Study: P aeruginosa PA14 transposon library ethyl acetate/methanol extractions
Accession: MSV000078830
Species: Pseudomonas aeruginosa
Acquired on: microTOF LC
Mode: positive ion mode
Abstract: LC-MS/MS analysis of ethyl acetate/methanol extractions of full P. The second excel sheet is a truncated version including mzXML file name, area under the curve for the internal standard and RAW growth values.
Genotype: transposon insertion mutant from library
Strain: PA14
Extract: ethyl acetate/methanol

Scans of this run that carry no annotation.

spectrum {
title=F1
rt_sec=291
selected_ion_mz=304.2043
m/z	norm. int.
304.2016	21
302.2170	100
301.2316	13
287.1814	7
286.1778	6
284.1826	5
245.1218	7
231.0788	6
230.1241	5
228.1120	7
219.1451	7
216.0987	5
212.2464	4
203.9973	4
203.0950	5
202.0894	7
201.0740	7
188.0836	11
186.0500	4
178.0555	7
176.0680	17
175.0652	91
174.0525	7
173.0803	7
172.0736	6
160.0751	9
159.0709	31
148.0445	4
147.0671	7
146.0659	13
131.0804	6
121.0492	6
}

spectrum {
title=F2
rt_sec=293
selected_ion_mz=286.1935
m/z	norm. int.
214.0891	3
202.0873	5
201.0791	4
200.0729	5
189.0778	5
188.0713	18
187.0592	12
186.0571	100
176.0686	6
175.0646	47
174.0556	7
159.0681	3
147.0681	5
146.0613	9
}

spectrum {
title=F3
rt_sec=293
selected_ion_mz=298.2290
m/z	norm. int.
296.2014	28
270.1800	3
265.9328	3
254.1140	5
236.1150	3
228.1233	3
227.0368	3
226.1254	3
225.1201	3
214.1261	3
212.1069	3
211.0978	12
210.0921	3
199.1081	7
198.0916	11
197.0908	6
194.0898	3
188.0709	3
187.1009	3
186.0884	13
185.0849	26
184.0777	38
183.0661	3
177.0418	3
176.0678	3
175.0544	3
173.0783	14
172.0767	67
170.0894	3
168.0795	8
160.0767	10
159.0687	100
158.0630	9
154.0840	3
146.0530	4
120.0447	3
}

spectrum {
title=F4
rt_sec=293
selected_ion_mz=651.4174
m/z	norm. int.
359.2798	2
323.2552	3
293.1282	9
275.1181	5
257.1016	7
239.0905	9
213.0844	3
211.0963	2
201.0788	4
190.1584	3
189.1494	19
173.1454	3
172.1442	8
171.1398	95
171.0660	7
154.1319	14
154.0603	2
153.1296	100
153.0528	4
139.0460	4
135.1185	31
129.0568	7
123.0772	3
117.0575	2
111.1143	6
111.0476	5
107.0872	5
97.0620	4
93.0745	2
85.0280	5
81.0681	3
}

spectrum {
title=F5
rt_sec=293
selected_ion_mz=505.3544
m/z	norm. int.
442.2395	5
402.1748	4
321.9730	8
319.2112	7
286.1776	7
260.1748	4
218.0612	7
205.1290	8
199.0133	5
172.1447	4
171.1390	78
156.0665	3
155.1460	4
154.1214	5
153.1293	100
140.0814	6
135.1190	57
112.0911	5
111.1179	11
97.0766	5
93.0684	7
83.0484	5
81.0681	6
79.0550	8
}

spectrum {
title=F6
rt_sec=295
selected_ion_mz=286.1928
m/z	norm. int.
214.0862	2
202.0862	8
201.0792	5
200.0724	6
189.0769	5
188.0705	16
187.0591	9
186.0571	100
176.0679	5
175.0651	46
174.0571	6
159.0674	2
147.0683	7
146.0618	10
}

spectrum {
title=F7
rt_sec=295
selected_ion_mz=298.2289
m/z	norm. int.
296.2030	24
270.1907	3
257.2021	2
243.1499	3
228.2307	6
228.1370	4
224.1172	2
216.9616	3
213.1108	5
211.1057	2
210.0934	6
202.0942	3
200.0669	4
198.0940	9
197.0760	3
196.0755	3
188.0812	6
186.0895	19
185.0844	27
184.0759	50
183.0637	15
182.0809	3
177.0419	3
176.0764	5
175.0630	6
173.0847	12
172.0748	55
169.0851	4
168.0806	5
161.0766	3
160.0791	3
159.0693	100
158.0620	5
156.0844	2
145.0516	3
95.0837	4
}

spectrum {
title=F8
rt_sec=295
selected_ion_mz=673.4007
m/z	norm. int.
671.4063	4
670.4288	5
570.0196	5
537.2233	3
529.3501	3
528.3140	13
527.3194	21
504.2445	13
503.2467	27
475.2162	3
465.2098	4
439.2290	3
399.1896	3
382.2603	14
381.2633	100
373.2270	3
357.1940	7
345.1468	3
339.1761	3
334.1173	3
333.1211	14
326.1958	3
317.1192	3
316.1037	7
315.1082	54
304.2120	3
271.1239	3
263.0410	3
249.0291	4
212.1328	4
211.1292	14
197.0760	3
182.9851	5
153.1283	9
124.9938	4
98.9760	3
}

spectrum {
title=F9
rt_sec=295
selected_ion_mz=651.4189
m/z	norm. int.
293.1261	7
275.1130	4
257.1025	3
239.0933	15
213.0774	3
201.0764	2
195.0679	2
189.1478	14
172.1424	6
171.1402	97
171.0672	4
159.0671	2
157.0511	2
154.1316	7
153.1290	100
153.0552	6
147.0710	5
136.1205	2
135.1182	24
129.0566	3
111.1175	3
111.0497	3
97.0670	2
95.0838	3
85.0298	4
}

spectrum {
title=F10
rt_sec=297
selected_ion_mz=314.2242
m/z	norm. int.
312.2281	40
296.2019	11
268.1952	4
254.1633	4
240.1363	5
230.1183	5
226.1280	7
216.1129	6
208.9810	4
202.0892	11
200.0744	4
199.0670	8
198.0962	9
196.0774	6
190.0818	4
189.0809	13
188.0721	45
186.0815	4
185.0803	6
184.0763	16
183.0694	9
176.0697	15
175.0645	100
174.0571	16
173.0796	7
172.0760	48
171.0694	5
162.0591	11
161.0792	4
160.0743	23
159.0690	52
158.0607	13
148.0728	4
147.0704	6
146.0604	28
81.0739	4
}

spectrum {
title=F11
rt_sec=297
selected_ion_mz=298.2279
m/z	norm. int.
296.1985	21
272.9320	4
244.1440	3
228.1427	3
225.1202	3
224.1076	3
213.1014	4
212.1029	10
211.0974	9
210.0930	4
198.0932	15
197.0986	3
196.0929	3
186.0895	26
185.9776	3
185.0850	91
184.0766	100
183.0690	3
177.0304	3
175.0629	3
174.0945	3
173.0846	12
172.0768	55
168.0806	10
165.0893	3
163.0320	3
162.0569	3
160.0790	6
159.0705	100
158.0838	3
156.0764	2
145.0620	5
144.0775	5
132.0820	3
131.0731	3
130.0723	3
}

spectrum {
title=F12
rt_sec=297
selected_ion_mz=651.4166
m/z	norm. int.
293.1249	3
275.1128	6
257.1023	8
240.0957	2
239.0910	16
213.0756	3
201.0776	5
190.1525	5
189.1510	12
172.1404	9
171.1397	97
171.0676	4
154.1318	12
153.1287	100
153.0538	7
136.1219	4
135.1190	21
129.0576	2
115.0783	2
111.1140	4
111.0461	5
109.1002	3
97.0648	4
85.0313	3
83.0886	4
}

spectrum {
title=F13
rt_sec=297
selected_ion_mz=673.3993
m/z	norm. int.
563.0863	4
528.3296	13
527.3199	49
519.2071	9
505.2293	5
504.2398	15
503.2458	35
475.2161	5
382.2568	23
381.2637	100
359.1522	7
357.1980	5
353.1739	7
343.0657	7
334.1212	6
333.1160	12
316.2120	8
316.1075	10
315.1044	91
293.1964	6
288.1867	7
287.1813	5
270.1906	9
253.0686	8
239.0866	8
230.2076	8
211.1323	28
203.1075	6
169.0437	10
153.1283	8
146.9917	7
129.0523	4
}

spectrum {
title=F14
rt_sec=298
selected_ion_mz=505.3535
m/z	norm. int.
443.2589	3
381.1119	5
326.2532	3
323.0949	4
277.2664	3
243.1499	4
199.1753	3
189.1491	7
179.1513	3
172.1461	6
171.1370	49
171.0634	4
161.1332	4
154.1305	10
153.1285	100
136.1192	5
135.1204	21
133.1095	4
111.1199	11
110.1057	4
109.1044	5
97.0640	15
95.0866	4
93.0706	6
81.0739	3
79.0550	5
69.0671	4
}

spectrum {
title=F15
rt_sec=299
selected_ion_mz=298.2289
m/z	norm. int.
296.2017	11
214.1258	2
213.1129	2
212.1033	2
211.0971	3
210.0976	6
198.0923	13
196.0789	4
187.0932	2
186.0912	24
185.0833	79
184.0774	100
183.0641	5
182.0997	3
173.0822	16
172.0772	49
168.0855	14
167.0777	2
160.0757	6
159.0689	93
158.0584	7
}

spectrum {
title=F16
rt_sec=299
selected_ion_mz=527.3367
m/z	norm. int.
525.3124	9
463.9450	8
443.2851	6
423.3972	11
423.2436	7
422.2832	8
411.1846	10
383.1796	7
382.2680	37
381.2643	100
358.1902	22
357.1914	99
329.1719	7
324.2182	6
301.1398	7
300.2385	7
289.0201	8
286.1772	7
270.1902	9
258.1531	18
244.1643	9
242.1666	9
212.1386	7
211.1327	47
192.1233	8
183.0020	7
173.0948	10
169.0473	8
}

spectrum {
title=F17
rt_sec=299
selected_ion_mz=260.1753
m/z	norm. int.
258.1471	7
189.0926	9
188.0708	9
187.0508	7
176.0674	14
175.0631	100
174.0521	12
147.0681	24
146.0614	12
144.0773	8
136.1413	7
136.0744	6
129.0739	10
120.0762	9
}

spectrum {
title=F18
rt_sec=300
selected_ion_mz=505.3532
m/z	norm. int.
434.4458	3
433.1714	2
397.1666	3
311.2329	3
297.0393	3
231.1075	3
223.0208	4
222.0035	3
190.1582	3
189.1488	3
181.1529	2
179.1392	3
175.0795	3
172.1395	7
171.1402	46
154.1315	18
153.1286	100
143.1073	3
135.1202	18
129.1318	3
111.0861	5
109.1034	6
107.0846	5
97.0652	7
95.0861	7
83.0831	3
82.0754	3
69.0698	3
67.0533	3
}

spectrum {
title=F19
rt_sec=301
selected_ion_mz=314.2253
m/z	norm. int.
312.2302	26
296.1925	2
254.1543	2
240.1429	2
230.1202	2
226.1106	2
216.1045	4
214.1185	3
202.0895	8
199.0965	4
198.0933	14
196.0814	3
189.0756	13
188.0717	50
186.0607	10
185.0835	3
184.0767	6
183.0710	3
176.0688	13
175.0647	100
174.0562	13
173.0800	2
172.0778	13
162.0576	2
161.0530	3
160.0713	6
159.0697	32
158.0625	5
147.0685	13
146.0627	22
}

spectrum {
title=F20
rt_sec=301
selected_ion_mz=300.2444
m/z	norm. int.
298.2194	100
228.1408	3
214.1235	2
200.1031	2
198.0933	5
186.0893	7
185.0846	24
184.0769	36
173.0824	6
172.0771	27
168.0798	4
160.0721	6
159.0695	65
158.0590	3
}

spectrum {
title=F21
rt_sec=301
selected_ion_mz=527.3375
m/z	norm. int.
525.3532	4
509.2622	4
453.2712	3
452.2404	3
423.2792	3
415.2399	5
383.2689	3
382.2649	8
381.2610	74
358.2008	7
357.1877	92
329.1447	4
311.1205	3
305.1237	4
287.1053	3
286.1880	4
271.1969	4
221.1117	3
212.1375	6
211.1325	100
200.1116	4
187.0550	5
95.0835	4
}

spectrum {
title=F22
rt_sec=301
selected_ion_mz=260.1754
m/z	norm. int.
258.3040	9
258.1521	7
227.0941	10
189.0786	21
188.0695	18
187.0595	10
186.0583	36
177.0670	9
176.0645	18
175.0651	100
174.0773	8
172.0847	7
163.0643	10
147.0664	14
146.0656	15
130.0678	9
}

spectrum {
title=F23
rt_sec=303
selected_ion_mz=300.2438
m/z	norm. int.
298.2187	100
198.0863	5
187.0881	3
186.0875	7
185.0840	23
184.0762	30
173.0822	6
172.0768	23
168.0855	6
160.0727	5
159.0695	56
}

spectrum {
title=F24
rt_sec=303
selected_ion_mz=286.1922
m/z	norm. int.
270.1800	2
260.8126	2
244.1845	2
202.0882	12
201.0728	2
200.0759	9
190.8270	2
189.0845	3
188.0708	33
187.0570	21
186.0570	100
176.0690	10
175.0630	64
174.0531	9
162.0521	2
147.0701	16
146.0625	18
145.8425	2
144.0468	3
130.0648	2
}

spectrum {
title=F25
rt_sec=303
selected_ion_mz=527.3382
m/z	norm. int.
525.3429	4
511.3362	5
509.2484	5
391.1689	3
383.2723	6
382.2624	27
381.2608	100
364.2554	4
359.1961	4
358.2047	8
357.1888	52
355.2130	4
354.1086	3
342.1218	5
322.0873	4
318.1302	6
316.2196	2
298.9651	4
272.2163	4
270.1172	4
258.1534	4
253.1395	3
245.1017	10
240.1377	4
211.2167	3
211.1341	71
210.1066	3
193.1142	3
187.0597	7
184.0124	3
183.1057	4
169.0473	15
116.0665	7
}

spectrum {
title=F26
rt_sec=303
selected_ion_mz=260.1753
m/z	norm. int.
258.1368	13
212.1533	12
207.0963	16
200.1062	17
198.0972	11
190.0793	9
189.0701	12
188.0731	40
176.0678	9
175.0617	100
174.0439	15
159.0686	16
147.0655	15
146.9221	9
146.0607	26
119.0488	14
}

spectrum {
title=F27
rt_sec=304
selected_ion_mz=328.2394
m/z	norm. int.
326.2496	100
310.2109	5
284.2185	5
281.0681	5
266.1615	4
256.2623	6
244.1447	6
228.1359	8
212.1348	6
211.1056	8
210.0881	5
202.0822	6
200.0818	4
198.0933	7
188.0668	8
187.0992	11
186.0961	9
185.0688	6
184.0772	5
177.0757	6
175.0646	18
174.0555	7
173.0813	6
172.0797	29
171.0716	7
162.0568	8
159.0690	37
158.0733	9
146.0349	6
144.0392	5
105.0719	4
81.0681	6
69.0830	7
}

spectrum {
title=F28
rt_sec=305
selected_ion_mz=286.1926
m/z	norm. int.
214.0904	3
202.0856	9
201.0812	2
200.0768	8
190.0882	2
189.0825	7
188.0730	32
187.0578	10
186.0557	100
176.0681	4
175.0636	65
174.0575	7
159.0650	2
147.0670	12
146.0631	9
}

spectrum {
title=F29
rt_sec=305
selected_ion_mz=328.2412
m/z	norm. int.
326.2510	100
326.0396	3
312.1953	4
296.1945	5
253.1092	4
245.1318	4
228.1042	3
226.1224	3
214.0889	10
213.1108	5
212.1071	6
203.0984	4
202.0854	5
198.0933	6
196.0854	5
186.0563	6
185.0916	4
184.0720	5
183.0627	5
178.0355	5
176.0679	4
175.0603	4
173.0787	13
172.0788	43
162.0650	3
161.0737	6
160.0719	9
159.0706	41
158.0622	7
152.0654	3
146.0582	7
96.0432	6
}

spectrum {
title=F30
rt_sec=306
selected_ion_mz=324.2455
m/z	norm. int.
286.7711	15
272.8900	10
254.1649	21
252.0861	13
240.1379	9
233.0790	10
228.1369	13
227.0561	11
226.1447	14
224.1172	18
212.1071	12
201.1140	10
200.1029	21
199.0981	40
198.0890	100
197.0849	12
191.0032	12
190.0312	11
187.0931	14
186.1033	11
185.0817	43
184.0747	47
183.0680	19
179.0320	14
178.0335	26
174.0777	12
173.0832	12
172.0741	57
168.0811	12
167.0771	11
160.0751	22
159.0729	46
146.0592	12
144.0393	11
120.0485	12
68.0539	17
}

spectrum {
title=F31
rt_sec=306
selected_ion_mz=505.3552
m/z	norm. int.
308.1377	2
172.1453	5
171.1394	55
154.1257	10
153.1288	100
135.1185	41
119.0798	2
109.1017	4
107.0873	4
97.0642	10
69.0724	4
}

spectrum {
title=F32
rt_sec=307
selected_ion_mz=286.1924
m/z	norm. int.
284.1751	2
269.3108	3
254.1441	2
237.1442	2
216.1076	3
214.0791	3
202.0903	8
201.0786	11
200.0760	5
198.0970	3
189.0758	7
188.0708	30
187.0605	22
186.0564	100
184.0813	3
177.0670	2
176.0713	3
175.0642	69
174.0562	9
172.0732	4
162.0534	2
160.0828	2
147.0708	5
146.0599	16
117.0642	2
97.0701	2
}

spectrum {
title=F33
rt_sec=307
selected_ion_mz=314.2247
m/z	norm. int.
312.2125	20
298.2107	13
258.1326	6
228.1065	7
227.0987	7
226.0789	8
214.0871	9
213.9510	5
213.0821	5
212.1111	6
209.1005	8
202.0873	9
200.0951	21
199.0992	12
198.0947	33
189.0793	31
188.0710	45
186.0831	14
185.0880	10
184.0715	26
176.0696	16
175.0634	100
174.0569	17
172.0790	32
170.0974	6
162.0568	42
160.0750	23
159.0681	82
158.0593	23
147.0704	21
146.0611	18
144.0470	9
142.0646	5
130.0723	10
120.0444	6
115.0523	6
}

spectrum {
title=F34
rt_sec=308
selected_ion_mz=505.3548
m/z	norm. int.
223.0112	2
189.1476	7
172.1428	2
171.1385	42
154.1336	4
153.1286	100
136.1236	4
135.1194	17
111.0874	4
109.1025	3
97.0707	3
95.0870	2
83.0833	3
}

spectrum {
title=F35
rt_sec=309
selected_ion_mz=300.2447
m/z	norm. int.
298.2196	100
198.0940	4
186.0917	11
185.0842	23
184.0778	35
173.0834	7
172.0770	40
168.0813	7
160.0710	11
159.0699	66
}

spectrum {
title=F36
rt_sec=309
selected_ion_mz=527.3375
m/z	norm. int.
511.2932	3
507.2944	3
495.2787	2
468.2666	3
445.2740	2
423.2424	2
416.2153	3
415.2276	5
392.2161	3
382.2669	13
381.2632	100
363.2546	4
358.1944	16
357.1907	74
340.1677	4
339.1809	2
327.1172	2
317.1308	3
300.2290	2
299.1195	3
294.1795	3
288.1867	3
271.1973	3
271.1238	3
269.1021	4
260.1749	2
245.1517	2
245.0393	4
240.0983	3
227.0989	2
212.1402	4
211.1321	59
187.0511	3
171.1384	2
169.0518	6
135.1246	4
}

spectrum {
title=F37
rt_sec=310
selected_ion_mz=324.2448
m/z	norm. int.
296.2018	7
268.1723	6
267.2025	4
254.7647	5
254.1547	7
228.1427	6
212.1081	10
210.0909	6
205.0013	3
204.7823	4
201.1140	4
200.1128	7
199.0979	11
198.0933	31
196.0751	3
190.0354	6
187.0947	4
186.0909	22
185.0826	21
184.0780	45
183.0709	14
180.0739	4
178.0305	3
174.0944	4
173.0814	12
172.0774	100
170.0693	5
168.0804	5
160.0751	13
159.0701	70
155.0826	4
146.0403	4
145.0625	4
128.0767	4
94.0672	4
81.0702	5
}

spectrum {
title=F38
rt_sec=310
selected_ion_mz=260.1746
m/z	norm. int.
258.1638	7
220.0423	6
200.1029	5
188.0710	21
186.0643	10
175.0640	100
174.1028	7
172.0865	5
158.0574	9
147.0689	7
146.8835	7
146.0658	12
}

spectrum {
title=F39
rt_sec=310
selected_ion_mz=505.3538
m/z	norm. int.
189.1521	4
172.1415	4
171.1384	58
155.1338	2
154.1328	11
153.1298	100
136.1174	3
135.1192	16
111.1203	4
109.1017	3
107.0901	3
97.0693	3
95.0849	6
}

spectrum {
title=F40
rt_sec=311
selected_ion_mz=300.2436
m/z	norm. int.
298.2210	100
275.9947	3
260.0828	3
258.1744	3
258.0003	3
240.1382	3
230.1596	4
229.0489	3
228.1334	3
226.8260	5
218.0899	3
213.1017	3
202.0464	3
199.0587	3
198.0883	3
191.9913	3
187.0892	6
186.0885	8
185.0834	12
184.0767	33
175.0716	4
174.0779	5
173.0853	6
172.0764	51
168.0674	3
165.8767	3
162.0571	3
160.0731	7
159.0684	91
158.0656	4
146.0583	5
145.0510	3
132.0895	3
131.0660	3
129.0742	5
92.0629	4
}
